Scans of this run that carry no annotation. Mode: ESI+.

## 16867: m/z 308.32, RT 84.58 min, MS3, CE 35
99.75  77
106.93  89
116.00  30
120.86  55
124.22  27
163.93  61
181.87  44
254.30  100
263.67  36
290.37  29

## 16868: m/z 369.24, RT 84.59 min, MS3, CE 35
110.99  5
153.01  7
193.05  4
267.14  100
285.10  7
299.52  8

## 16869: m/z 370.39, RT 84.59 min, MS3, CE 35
152.03  7
161.87  11
167.30  7
194.21  13
267.22  22
268.20  100

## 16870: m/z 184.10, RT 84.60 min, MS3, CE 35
124.64  100

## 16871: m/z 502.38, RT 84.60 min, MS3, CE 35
443.36  100

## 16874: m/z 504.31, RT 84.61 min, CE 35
289.33  3
363.38  59
443.23  14
486.31  100

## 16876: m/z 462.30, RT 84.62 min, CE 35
290.42  6
308.40  30
444.41  100

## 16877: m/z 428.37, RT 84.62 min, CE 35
267.12  9
268.15  34
269.22  8
369.15  9
370.27  100
371.29  21

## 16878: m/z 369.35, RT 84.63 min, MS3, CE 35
166.62  4
185.88  3
207.15  5
249.24  11
267.15  100

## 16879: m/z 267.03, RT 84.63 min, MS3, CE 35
78.79  100
80.98  36
122.85  59

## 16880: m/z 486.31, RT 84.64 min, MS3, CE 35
161.03  4
164.91  5
190.98  5
271.20  35
289.15  74
332.40  39
363.26  9
387.21  6
443.20  100
443.86  5

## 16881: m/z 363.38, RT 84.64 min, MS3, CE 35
131.12  19
145.03  16
161.24  23
187.10  16
205.22  25
211.11  15
239.29  15
247.39  19
271.15  16
345.30  100

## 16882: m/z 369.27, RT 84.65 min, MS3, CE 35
125.24  3
139.01  8
152.97  6
167.26  4
249.27  13
267.10  100

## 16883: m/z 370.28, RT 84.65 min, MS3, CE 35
125.20  17
126.08  19
137.05  6
179.15  13
267.12  19
268.17  100
286.25  6

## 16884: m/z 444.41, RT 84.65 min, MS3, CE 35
290.41  100

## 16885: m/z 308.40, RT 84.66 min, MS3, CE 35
108.94  16
114.24  12
122.94  97
135.09  36
147.15  32
214.30  45
247.42  26
264.35  39
278.42  40
290.52  100

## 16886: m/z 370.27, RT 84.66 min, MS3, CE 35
152.06  3
267.65  20
268.29  100

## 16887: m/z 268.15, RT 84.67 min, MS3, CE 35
83.21  23
123.89  100
250.26  45

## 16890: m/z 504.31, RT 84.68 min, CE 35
289.28  7
363.26  38
443.35  7
486.30  100

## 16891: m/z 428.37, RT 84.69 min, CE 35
267.22  15
268.15  24
269.24  5
285.56  3
369.50  20
370.31  100
371.40  34

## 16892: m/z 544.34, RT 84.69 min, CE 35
184.07  75
508.22  3
526.46  100

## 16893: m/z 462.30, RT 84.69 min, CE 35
290.31  4
308.35  30
444.32  100

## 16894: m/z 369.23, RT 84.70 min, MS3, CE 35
151.07  4
165.23  4
266.19  7
267.16  100
300.22  8

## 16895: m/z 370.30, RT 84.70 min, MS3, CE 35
140.16  5
152.07  20
153.14  6
268.05  100
354.99  31

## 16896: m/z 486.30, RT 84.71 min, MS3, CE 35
147.35  4
159.25  7
179.96  4
191.24  3
271.20  12
289.31  51
332.53  24
345.38  13
363.45  5
443.47  100

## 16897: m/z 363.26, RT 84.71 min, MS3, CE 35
107.01  42
118.96  30
123.07  38
163.08  100
183.21  76
187.19  47
193.27  100
203.24  30
271.38  30
289.35  92

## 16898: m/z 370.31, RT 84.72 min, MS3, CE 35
108.93  4
152.11  14
250.16  6
267.06  17
268.08  100

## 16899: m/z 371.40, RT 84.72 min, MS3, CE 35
124.40  9
249.69  20
267.07  18
269.24  100

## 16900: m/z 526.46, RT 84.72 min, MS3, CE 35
161.15  60
180.91  33
203.08  100
269.01  59
269.64  23
467.48  52
508.34  41

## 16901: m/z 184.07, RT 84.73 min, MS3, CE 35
86.08  100
120.56  17
125.05  84

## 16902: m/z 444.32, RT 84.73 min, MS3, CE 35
259.25  7
290.39  100

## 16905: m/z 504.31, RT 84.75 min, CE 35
289.28  4
363.27  45
443.28  7
486.23  100

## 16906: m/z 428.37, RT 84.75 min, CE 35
267.10  10
268.15  24
269.11  3
370.14  100
371.35  26

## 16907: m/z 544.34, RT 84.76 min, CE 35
184.05  100
412.76  6
526.44  99

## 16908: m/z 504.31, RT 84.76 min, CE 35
355.37  8
362.11  8
363.57  19
364.36  32
373.11  5
444.28  4
462.90  4
486.35  21
487.31  100

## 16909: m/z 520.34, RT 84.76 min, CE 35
184.05  54
502.58  100

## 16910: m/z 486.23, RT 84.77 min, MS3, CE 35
173.03  13
177.19  11
195.19  11
271.19  51
289.35  100
319.17  16
331.38  16
332.53  36
363.14  6
443.37  78

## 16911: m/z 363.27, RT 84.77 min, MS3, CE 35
160.67  25
173.18  31
191.29  24
193.06  31
219.22  28
245.16  28
271.49  78
289.59  71
303.26  31
345.27  100

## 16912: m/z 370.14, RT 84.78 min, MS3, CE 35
108.91  3
111.89  14
125.15  10
139.01  4
152.00  34
267.18  63
268.14  100

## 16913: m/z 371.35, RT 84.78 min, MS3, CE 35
152.46  28
268.37  100
269.17  66

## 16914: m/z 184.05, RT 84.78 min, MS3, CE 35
85.93  100
124.94  92
166.18  39

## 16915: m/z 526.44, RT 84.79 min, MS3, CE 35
180.97  84
184.99  15
234.71  36
261.10  30
317.51  10
398.45  100
401.94  99
450.14  20
467.62  16

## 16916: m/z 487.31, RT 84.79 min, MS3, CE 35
272.18  34
289.38  28
303.10  19
333.39  44
336.52  33
364.63  21
443.34  46
444.40  100
446.23  24
459.63  32

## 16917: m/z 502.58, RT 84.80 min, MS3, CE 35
162.86  39
273.06  100
443.41  71

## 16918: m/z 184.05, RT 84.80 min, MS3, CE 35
85.82  100
166.09  31

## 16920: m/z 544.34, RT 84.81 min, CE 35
184.04  53
372.17  3
452.86  3
526.39  100

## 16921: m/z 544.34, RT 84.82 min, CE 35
184.14  85
185.12  6
213.17  4
269.42  6
337.29  13
338.75  4
453.50  10
526.52  100
527.59  69

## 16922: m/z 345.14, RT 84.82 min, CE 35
180.28  16
182.91  39
247.28  13
286.32  5
302.97  9
309.35  100
326.40  53
327.24  70
328.49  5
329.17  22

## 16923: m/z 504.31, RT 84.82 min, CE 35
179.32  4
216.99  7
290.57  8
319.11  8
333.37  6
363.60  10
364.51  18
365.30  6
407.73  7
487.23  100

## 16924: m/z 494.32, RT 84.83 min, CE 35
184.09  19
205.58  8
301.24  3
382.45  5
476.44  100

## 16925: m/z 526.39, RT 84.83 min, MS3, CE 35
181.06  77
195.03  16
235.13  100
269.75  18
407.44  45
424.37  33
429.48  34
441.76  30
467.15  21

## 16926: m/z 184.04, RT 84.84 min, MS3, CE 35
59.99  13
69.92  12
86.06  81
125.00  100

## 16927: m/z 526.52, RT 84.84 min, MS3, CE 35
168.08  24
179.16  14
180.98  100
455.53  36
465.40  11

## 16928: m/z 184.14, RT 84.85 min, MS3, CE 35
60.12  6
85.90  100
124.92  19
141.30  3
166.46  4

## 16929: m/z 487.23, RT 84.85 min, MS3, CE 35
164.11  23
288.97  12
290.22  100
374.33  13
460.39  5
469.04  9

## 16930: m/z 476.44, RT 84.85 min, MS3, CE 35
170.87  7
181.24  13
182.31  6
226.27  4
237.13  19
292.18  4
352.49  5
417.22  100
434.27  8

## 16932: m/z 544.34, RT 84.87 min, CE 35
184.09  73
184.97  7
509.70  3
526.44  68
527.41  100

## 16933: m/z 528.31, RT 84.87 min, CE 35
275.11  4
295.29  16
317.01  3
387.33  52
436.93  6
467.34  6
469.50  5
510.25  100

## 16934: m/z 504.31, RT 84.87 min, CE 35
201.34  5
237.06  5
246.42  6
290.07  20
363.48  19
364.47  43
461.49  5
482.70  10
486.71  41
487.43  100

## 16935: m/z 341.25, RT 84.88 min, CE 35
134.98  5
231.11  4
247.33  6
305.18  8
323.26  100

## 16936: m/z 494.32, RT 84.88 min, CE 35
184.14  8
476.40  100

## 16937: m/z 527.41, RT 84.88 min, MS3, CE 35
181.13  100
483.43  66

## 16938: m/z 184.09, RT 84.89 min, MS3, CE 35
59.94  19
71.07  7
85.91  92
124.86  100
166.03  11

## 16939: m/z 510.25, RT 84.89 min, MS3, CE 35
175.18  13
187.08  35
211.32  26
285.19  18
295.26  29
313.35  39
356.31  100
411.25  49
423.02  23
467.46  90

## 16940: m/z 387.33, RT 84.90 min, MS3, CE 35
157.32  55
171.17  48
173.08  44
213.01  59
241.35  66
243.21  62
275.34  100
295.43  55
313.26  77
369.55  42

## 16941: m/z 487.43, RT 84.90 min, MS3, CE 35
218.59  35
272.40  98
275.36  45
289.35  100
290.20  65
304.36  81
332.39  29
333.46  47
444.26  84
469.46  24

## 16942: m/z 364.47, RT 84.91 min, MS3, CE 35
121.00  100
173.22  65
178.19  49
194.21  37
213.01  88
243.37  44
244.08  27
272.52  99
290.48  72

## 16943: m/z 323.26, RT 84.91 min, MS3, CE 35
148.95  21
154.98  81
156.96  27
167.15  32
168.89  45
183.07  75
239.45  63
253.17  19
295.24  25
305.34  100

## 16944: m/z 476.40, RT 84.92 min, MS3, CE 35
181.01  41
281.36  16
371.37  11
417.39  100
458.48  4

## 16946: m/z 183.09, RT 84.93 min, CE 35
128.97  10
146.86  48
164.92  100

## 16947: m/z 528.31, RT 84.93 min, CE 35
295.19  4
313.37  5
387.34  49
467.43  7
510.26  100

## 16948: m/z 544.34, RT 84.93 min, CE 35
184.01  66
185.11  6
526.39  100
527.45  56

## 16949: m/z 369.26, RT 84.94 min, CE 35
319.75  4
325.12  3
328.23  4
351.36  100

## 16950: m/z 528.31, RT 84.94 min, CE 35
296.37  3
313.33  4
314.37  5
387.45  27
388.37  36
431.65  3
468.30  9
485.07  4
510.21  67
511.33  100

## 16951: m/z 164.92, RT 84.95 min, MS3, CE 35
98.93  3
110.98  4
129.01  19
146.94  100

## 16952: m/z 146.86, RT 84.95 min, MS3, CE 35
60.82  5
68.90  100
110.98  25
128.79  66

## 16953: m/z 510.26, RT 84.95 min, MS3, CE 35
155.01  9
163.08  8
227.01  22
267.21  10
295.42  23
313.31  76
321.47  11
356.38  35
385.18  9
467.38  100

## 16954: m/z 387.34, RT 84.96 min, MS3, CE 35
117.08  29
129.04  100
145.01  38
167.91  34
197.13  35
201.22  24
212.95  26
241.15  37
285.55  43
313.28  33

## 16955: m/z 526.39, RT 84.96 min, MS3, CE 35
180.77  100
203.92  91
241.49  76
256.86  33
467.31  76

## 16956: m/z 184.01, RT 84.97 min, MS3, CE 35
85.86  83
124.92  100
184.26  27

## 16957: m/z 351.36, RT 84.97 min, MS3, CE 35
163.25  4
173.06  4
184.98  3
221.14  6
253.08  9
259.04  5
277.26  100
295.33  14

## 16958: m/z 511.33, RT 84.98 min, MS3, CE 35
197.08  9
205.23  22
247.58  25
309.34  31
314.24  100
356.40  10
357.44  13
386.27  8
441.32  14
468.11  72

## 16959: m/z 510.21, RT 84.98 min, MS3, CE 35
190.21  56
267.55  39
271.47  18
295.54  15
313.55  85
467.33  100

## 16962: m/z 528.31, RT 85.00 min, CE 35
313.25  5
387.39  46
467.37  3
510.23  100

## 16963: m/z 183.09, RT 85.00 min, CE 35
128.99  13
146.89  47
164.99  100

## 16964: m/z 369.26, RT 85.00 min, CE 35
258.35  3
327.29  8
351.34  100

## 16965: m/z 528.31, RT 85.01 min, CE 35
154.87  4
313.23  5
387.37  39
388.39  33
468.31  9
476.43  5
510.25  75
511.27  100
512.09  5

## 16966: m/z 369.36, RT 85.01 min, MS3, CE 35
123.03  6
166.96  5
248.96  9
267.14  100
285.39  11
350.69  6

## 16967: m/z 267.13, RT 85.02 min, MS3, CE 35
124.43  14
136.74  85
184.66  20
249.31  100

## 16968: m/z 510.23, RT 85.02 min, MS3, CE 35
213.11  12
215.27  12
229.31  11
271.26  12
285.21  20
295.34  53
313.35  95
356.48  33
467.25  100
501.15  16

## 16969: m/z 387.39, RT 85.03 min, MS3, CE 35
140.94  33
147.30  41
155.34  23
169.07  62
183.07  37
201.09  42
229.37  26
241.08  40
295.41  100
313.32  79

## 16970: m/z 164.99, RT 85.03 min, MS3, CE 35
128.88  22
146.92  100

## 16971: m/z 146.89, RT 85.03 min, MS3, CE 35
68.86  100
110.64  5
128.98  28

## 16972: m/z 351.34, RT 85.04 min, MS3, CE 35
179.16  4
217.39  13
241.31  14
259.02  6
277.30  100
293.48  13
295.21  4

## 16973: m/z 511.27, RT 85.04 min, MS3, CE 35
163.19  14
177.19  34
211.24  24
219.25  26
245.15  24
314.18  85
356.89  49
432.28  17
468.40  100
493.68  17

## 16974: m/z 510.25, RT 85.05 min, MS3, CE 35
158.98  81
197.10  19
258.30  46
271.55  26
284.97  51
295.54  66
313.35  68
356.42  100
372.05  55
467.40  98

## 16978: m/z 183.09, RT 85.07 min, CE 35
128.96  9
146.82  46
164.90  100

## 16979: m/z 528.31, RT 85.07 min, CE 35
295.12  4
296.57  4
314.30  6
387.29  12
388.46  38
466.93  5
468.40  6
510.22  23
511.31  100

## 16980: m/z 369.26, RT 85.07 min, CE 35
327.03  4
328.11  3
351.26  100
360.14  5

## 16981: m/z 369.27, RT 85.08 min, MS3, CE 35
122.96  3
136.93  5
150.56  4
153.04  5
167.24  12
249.22  6
267.17  100
285.38  5
350.41  3
355.93  3

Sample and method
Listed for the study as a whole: food metagenome, blank sample
Acquired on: LTQ-FT (Thermo Fisher Scientific)
Run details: organism: food metagenome; food: Pork hum
Project: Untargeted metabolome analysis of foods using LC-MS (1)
